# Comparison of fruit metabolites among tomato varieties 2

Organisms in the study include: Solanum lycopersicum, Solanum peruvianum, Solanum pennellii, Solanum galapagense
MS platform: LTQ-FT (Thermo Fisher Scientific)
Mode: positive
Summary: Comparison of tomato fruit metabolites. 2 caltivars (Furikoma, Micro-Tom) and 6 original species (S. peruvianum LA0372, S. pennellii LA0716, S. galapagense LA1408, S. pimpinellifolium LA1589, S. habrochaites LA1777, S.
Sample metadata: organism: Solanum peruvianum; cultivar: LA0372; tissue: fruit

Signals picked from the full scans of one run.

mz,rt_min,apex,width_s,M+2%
811.382,37.10,9.6e3,27,-
379.039,37.13,6.9e4,22,-
142.098,37.13,2.2e4,34,-
309.998,37.13,1.8e4,38,-
479.290,37.13,1.0e4,11,-
1102.819,37.13,7.9e3,12,-
479.303,37.13,7.6e3,11,-
541.273,37.13,6.4e3,26,-
479.284,37.13,5.8e3,13,-
249.206,37.16,3.7e4,24,-
541.616,37.19,1.3e4,32,-
378.039,37.22,3.0e4,13,-
810.935,37.25,1.2e4,69,-
269.810,37.28,9.5e3,11,-
1141.657,37.28,8.1e3,34,-
345.282,37.28,6.7e3,20,-
376.054,37.28,3.7e3,15,-
271.188,37.32,8.7e3,24,-
376.137,37.32,5.0e3,14,-
810.379,37.35,1.3e4,49,-
610.295,37.35,1.1e4,40,-
609.241,37.35,5.1e3,22,-
539.626,37.41,1.1e4,11,-
359.751,37.48,1.2e4,23,-
308.001,37.51,2.0e4,51,-
239.212,37.51,1.2e4,78,-
810.445,37.51,5.0e3,21,-
142.097,37.54,1.8e4,10,-
610.212,37.54,8.6e3,21,-
1118.684,37.54,6.9e3,25,-
266.229,37.54,6.1e3,32,-
249.203,37.54,3.8e3,14,-
266.233,37.58,3.7e4,13,-
249.206,37.58,3.3e4,23,-
309.998,37.58,2.1e4,16,-
332.279,37.61,1.8e4,12,-
1120.732,37.61,8.4e3,34,-
377.032,37.61,5.1e3,13,-
741.510,37.64,8.6e3,21,-
142.098,37.67,2.1e4,21,-
1123.641,37.67,1.2e4,15,-
541.273,37.67,1.1e4,19,-
1141.658,37.67,9.5e3,23,-
380.042,37.67,7.7e3,33,-
1119.688,37.67,6.8e3,25,-
288.253,37.70,4.7e4,9,-
478.290,37.70,3.2e4,13,-
378.045,37.73,6.6e3,17,-
745.557,37.76,1.0e4,30,-
540.620,37.76,6.5e3,77,-
309.998,37.80,2.1e4,17,-
812.419,37.80,1.2e4,83,-
545.944,37.80,1.1e4,43,-
224.186,37.80,8.8e3,44,-
1102.700,37.83,4.0e4,530,-
810.882,37.83,1.1e4,56,-
343.266,37.83,1.1e4,36,-
478.279,37.83,9.3e3,11,-
1102.665,37.83,6.0e3,42,-
332.280,37.86,1.7e4,7,-
271.188,37.86,7.8e3,11,-
478.300,37.86,4.6e3,9,-
377.042,37.89,6.8e4,22,-
266.233,37.89,3.7e4,11,-
540.603,37.89,1.4e4,25,-
416.213,37.95,4.0e4,11,-
446.253,37.98,2.2e4,7,-
309.998,37.98,1.6e4,14,-
358.368,38.01,2.5e4,11,-
460.270,38.01,2.5e4,12,-
792.221,38.01,1.1e4,14,-
432.244,38.01,9.6e3,12,-
867.373,38.03,6.6e4,11,-
649.385,38.03,3.4e4,11,-
299.149,38.03,3.2e4,11,-
249.206,38.03,3.2e4,31,-
531.275,38.03,2.5e4,7,-
1018.021,38.03,2.2e4,9,-
381.036,38.03,2.1e4,9,-
516.296,38.03,1.9e4,9,-
453.168,38.03,1.8e4,14,-
1118.681,38.03,7.5e3,9,-
236.178,38.03,5.2e3,24,-
266.233,38.06,3.5e4,11,-
432.233,38.06,3.4e4,14,-
502.280,38.06,2.7e4,11,-
794.238,38.06,2.5e4,12,-
1154.731,38.06,1.7e4,7,-
1023.455,38.06,1.6e4,12,-
1495.792,38.06,1.0e4,20,-
1124.645,38.06,7.7e3,45,-
378.039,38.09,2.9e4,35,-
308.001,38.12,2.0e4,15,-
540.939,38.12,1.2e4,22,-
810.899,38.15,2.2e4,26,-
143.060,38.19,6.7e3,11,-
324.207,38.22,7.9e3,11,-
540.604,38.25,1.6e4,42,-
810.381,38.25,1.3e4,30,-
754.538,38.25,8.0e3,11,-
540.955,38.25,7.5e3,26,-
249.206,38.28,3.2e4,23,-
1120.731,38.28,1.1e4,23,-
271.188,38.28,1.0e4,21,-
235.179,38.34,5.7e4,17,-
378.039,38.34,3.0e4,8,-
609.241,38.34,6.4e3,29,-
1101.696,38.38,5.9e4,1381,-
811.920,38.38,3.3e4,421,-
784.448,38.41,2.0e4,8,-
749.412,38.41,1.9e4,10,-
382.029,38.41,1.8e4,36,-
343.266,38.41,8.4e3,24,-
1123.605,38.41,5.1e3,15,-
541.281,38.44,4.0e4,139,-
1101.629,38.47,4.8e3,17,-
309.998,38.50,1.9e4,30,-
780.553,38.50,7.4e3,14,-
810.396,38.54,2.6e4,74,-
381.036,38.54,2.2e4,15,-
239.212,38.54,1.0e4,80,-
341.251,38.54,6.2e3,10,-
545.944,38.57,1.4e4,15,-
540.932,38.57,6.0e3,11,-
469.354,38.60,4.0e4,1125,-
540.622,38.60,6.8e3,46,-
143.060,38.60,5.4e3,17,-
253.085,38.63,1.0e4,11,-
609.291,38.66,3.4e4,364,-
607.265,38.66,1.7e4,71,-
1141.660,38.69,1.1e4,65,-
142.098,38.72,2.3e4,52,-
143.118,38.72,1.1e4,10,-
1128.614,38.80,1.5e4,11,-
1118.682,38.80,8.1e3,15,-
249.206,38.83,2.7e4,8,-
545.944,38.83,1.1e4,28,-
1102.663,38.86,7.2e3,11,-
540.938,38.88,1.0e4,16,-
237.187,38.88,4.7e3,28,-
266.233,38.91,3.5e4,34,-
609.240,38.94,6.2e3,10,-
143.060,38.94,5.2e3,8,-
249.206,38.97,2.7e4,7,-
376.021,38.97,4.2e3,10,-
308.001,39.03,2.2e4,56,-
382.029,39.03,1.7e4,62,-
143.060,39.03,8.6e3,8,-
810.948,39.03,5.6e3,17,-
1118.725,39.06,3.8e4,704,-
142.098,39.06,1.6e4,17,-
541.274,39.06,1.1e4,17,-
327.271,39.06,9.7e3,15,-
311.995,39.06,6.4e3,11,-
782.553,39.06,6.0e3,17,-
379.044,39.06,5.6e3,15,-
541.282,39.09,3.8e4,71,-
345.282,39.12,8.0e3,18,-
249.206,39.15,2.7e4,13,-
583.415,39.15,2.4e4,11,-
541.616,39.15,1.5e4,43,-
810.432,39.15,9.7e3,23,-
610.214,39.15,8.4e3,30,-
744.539,39.18,5.3e3,15,-
609.241,39.25,7.6e3,56,-
309.998,39.28,1.7e4,22,-
540.938,39.28,1.5e4,72,-
380.041,39.28,7.2e3,24,-
810.899,39.31,2.3e4,75,-
810.936,39.31,1.0e4,33,-
1254.537,39.31,7.8e3,21,-
266.233,39.34,3.0e4,7,-
249.206,39.34,2.8e4,38,-
540.621,39.34,8.9e3,35,-
271.188,39.34,7.7e3,50,-
224.186,39.34,6.8e3,31,-
142.098,39.37,1.7e4,22,-
545.945,39.37,1.0e4,18,-
1118.688,39.40,5.3e3,11,-
608.268,39.40,4.8e3,13,-
379.030,39.40,4.2e3,14,-
469.347,39.47,6.2e3,9,-
609.309,39.50,6.3e3,11,-
540.604,39.53,1.6e4,98,-
1102.652,39.53,8.0e3,12,-
811.384,39.53,6.0e3,17,-
757.540,39.53,4.9e3,16,-
1254.537,39.56,7.3e3,20,-
142.098,39.58,1.8e4,37,-
224.186,39.58,6.8e3,16,-
1139.613,39.58,4.1e3,11,-
611.278,39.61,6.9e3,18,-
520.332,39.64,5.6e4,15,-
741.543,39.64,9.4e3,49,-
740.549,39.64,9.3e3,39,-
758.562,39.64,8.9e3,40,-
381.036,39.66,2.6e4,43,-
309.998,39.66,2.2e4,44,-
520.348,39.66,2.1e4,13,-
1101.661,39.66,8.9e3,185,-
380.042,39.66,5.5e3,22,-
237.188,39.69,7.3e3,15,-
811.903,39.69,6.8e3,27,-
1118.687,39.69,6.4e3,15,-
610.213,39.69,6.3e3,21,-
522.283,39.74,1.7e4,17,-
611.274,39.74,6.9e3,10,-
266.233,39.77,3.0e4,34,-
541.616,39.77,1.6e4,12,-
1124.644,39.77,7.4e3,37,-
541.282,39.80,3.7e4,88,-
1495.794,39.80,1.1e4,40,-
381.036,39.83,2.4e4,12,-
610.294,39.83,1.3e4,10,-
469.347,39.83,8.8e3,43,-
454.300,39.88,1.4e4,15,-
338.342,39.88,1.2e4,8,-
327.272,39.88,8.1e3,38,-
1119.692,39.88,7.3e3,15,-
308.001,39.91,2.1e4,58,-
454.287,39.97,4.5e4,12,-
818.915,39.97,1.2e4,48,-
377.033,39.97,6.9e3,13,-
541.615,39.99,9.1e3,17,-
1101.660,39.99,8.2e3,17,-
311.222,40.02,1.7e4,12,-
744.538,40.05,6.9e3,31,-
381.036,40.11,2.0e4,15,-
810.396,40.20,2.3e4,73,-
540.955,40.20,4.9e3,22,-
740.465,40.22,4.7e3,33,-
381.036,40.25,2.4e4,12,-
545.944,40.25,9.8e3,16,-
312.363,40.28,1.5e4,7,-
726.360,40.28,9.3e3,21,-
143.118,40.28,7.2e3,16,-
740.506,40.31,5.4e4,77,-
382.030,40.31,1.7e4,108,-
810.978,40.31,4.7e3,14,-
188.017,40.34,4.2e3,21,-
733.416,40.37,1.6e4,19,-
742.515,40.37,1.1e4,14,-
345.282,40.37,9.9e3,26,-
742.531,40.43,5.9e4,185,-
741.542,40.46,1.1e4,21,-
1124.644,40.46,1.1e4,12,-
1120.732,40.46,1.0e4,25,-
327.272,40.46,1.0e4,30,-
1139.614,40.49,9.5e3,9,-
751.427,40.52,1.7e4,18,-
768.455,40.52,9.9e3,10,-
810.435,40.60,1.1e4,26,-
612.291,40.63,7.2e3,18,-
540.956,40.63,4.0e3,14,-
249.206,40.66,3.2e4,37,-
266.233,40.66,2.9e4,186,-
741.511,40.66,2.7e4,204,-
309.998,40.66,1.8e4,12,-
545.944,40.66,1.3e4,14,-
812.421,40.66,1.1e4,33,-
780.555,40.66,1.1e4,14,-
811.401,40.69,1.5e4,19,-
470.357,40.69,1.4e4,57,-
311.995,40.69,8.4e3,21,-
610.211,40.69,5.8e3,21,-
239.212,40.72,9.6e3,81,-
236.178,40.72,6.0e3,30,-
740.462,40.78,5.5e3,12,-
507.229,40.81,3.6e4,9,-
541.616,40.81,1.3e4,62,-
1118.686,40.81,8.3e3,19,-
757.540,40.81,7.8e3,26,-
810.885,40.84,1.0e4,9,-
1101.660,40.84,8.8e3,73,-
810.382,40.92,1.3e4,41,-
1124.642,40.92,7.3e3,7,-
338.342,40.95,4.2e4,30,-
810.899,40.98,1.8e4,32,-
142.098,40.98,1.4e4,12,-
742.515,40.98,1.3e4,14,-
327.271,40.98,1.2e4,10,-
810.883,41.01,1.3e4,35,-
249.206,41.04,2.7e4,49,-
743.533,41.04,1.2e4,36,-
198.185,41.04,6.5e3,14,-
235.219,41.04,5.5e3,15,-
740.506,41.06,6.2e4,122,-
758.561,41.06,1.8e4,174,-
381.036,41.12,2.4e4,43,-
253.086,41.12,8.8e3,39,-
1102.665,41.12,7.5e3,31,-
744.537,41.15,8.1e3,108,-
143.060,41.15,7.0e3,17,-
740.538,41.18,2.9e4,177,-
609.309,41.18,6.0e3,14,-
339.345,41.23,1.6e4,17,-
359.113,41.23,8.9e3,8,-
235.176,41.23,6.1e3,15,-
754.541,41.26,1.5e4,199,-
540.621,41.26,8.0e3,91,-
327.272,41.29,1.1e4,40,-
143.118,41.29,8.2e3,29,-
1118.685,41.29,7.8e3,29,-
345.282,41.29,7.3e3,17,-
377.047,41.29,6.8e3,17,-
188.017,41.29,6.6e3,10,-
381.035,41.32,2.3e4,10,-
142.098,41.32,1.2e4,17,-
740.550,41.32,1.0e4,121,-
338.342,41.35,5.7e4,34,-
741.542,41.37,9.9e3,40,-
550.403,41.40,2.9e4,8,-
810.381,41.43,1.5e4,44,-
540.939,41.43,1.4e4,76,-
541.274,41.43,6.4e3,17,-
236.186,41.43,4.9e3,15,-
308.001,41.46,2.4e4,82,-
381.036,41.46,2.3e4,10,-
812.421,41.46,1.4e4,22,-
810.935,41.46,7.3e3,22,-
541.282,41.51,3.7e4,28,-
378.020,41.51,6.1e3,30,-
142.098,41.54,1.4e4,13,-
143.118,41.54,8.3e3,20,-
469.347,41.54,7.7e3,29,-
198.185,41.54,7.6e3,17,-
338.342,41.60,5.4e4,38,-
309.998,41.60,2.1e4,97,-
338.339,41.60,8.4e3,34,-
540.604,41.62,2.0e4,83,-
742.515,41.62,7.8e3,12,-
810.449,41.62,6.8e3,13,-
744.555,41.65,4.6e4,298,-
611.277,41.65,6.7e3,37,-
780.557,41.71,8.7e3,17,-
143.060,41.71,7.9e3,17,-
609.241,41.71,5.1e3,28,-
540.956,41.76,8.6e3,43,-
545.946,41.79,1.1e4,10,-
142.098,41.79,1.0e4,55,-
327.272,41.79,1.0e4,19,-
816.576,41.82,8.4e3,24,-
541.282,41.85,3.3e4,17,-
743.533,41.85,9.4e3,24,-
610.213,41.91,6.0e3,12,-
810.899,41.93,2.1e4,39,-
756.524,41.93,9.7e3,30,-
382.029,41.96,1.4e4,44,-
1120.731,41.96,9.8e3,32,-
380.041,41.99,7.5e3,12,-
810.936,42.02,9.1e3,65,-
236.178,42.08,6.7e3,18,-
249.206,42.11,2.6e4,33,-
235.176,42.11,1.2e4,5,-
810.434,42.11,9.9e3,119,-
307.996,42.11,6.0e3,23,-
757.542,42.14,1.4e4,21,-
726.359,42.14,1.2e4,24,-
1495.792,42.14,1.2e4,23,-
1139.612,42.14,1.0e4,28,-
271.188,42.14,7.2e3,11,-
540.939,42.20,1.8e4,107,-
540.621,42.20,7.8e3,22,-
743.534,42.20,6.9e3,21,-
609.308,42.23,4.9e3,9,-
249.206,42.26,2.0e4,7,-
541.282,42.32,4.0e4,52,-
486.431,42.32,3.1e4,9,-
756.538,42.32,2.0e4,194,-
376.022,42.32,4.2e3,10,-
816.578,42.37,6.0e3,19,-
379.030,42.37,4.5e3,17,-
235.185,42.37,4.2e3,31,-
757.559,42.40,6.1e4,280,-
311.995,42.40,7.7e3,35,-
541.274,42.40,7.5e3,19,-
726.360,42.43,6.2e3,17,-
308.001,42.46,2.2e4,80,-
469.348,42.46,8.9e3,26,-
378.040,42.49,3.0e4,8,-
592.439,42.49,2.2e4,8,-
249.206,42.51,2.4e4,26,-
380.037,42.51,1.1e4,45,-
812.423,42.51,8.6e3,15,-
235.175,42.51,6.7e3,15,-
409.383,42.54,8.5e3,39,-
541.609,42.54,7.1e3,14,-
810.899,42.57,1.9e4,48,-
810.883,42.57,1.1e4,12,-
236.178,42.57,6.2e3,12,-
717.422,42.60,2.0e4,14,-
382.030,42.66,1.6e4,51,-
541.616,42.66,1.4e4,90,-
142.098,42.72,9.9e3,40,-
540.955,42.72,6.0e3,41,-
745.558,42.74,1.8e4,207,-
1254.537,42.77,9.5e3,39,-
1140.618,42.80,7.0e3,15,-
236.186,42.83,7.4e3,36,-
236.168,42.83,4.2e3,13,-
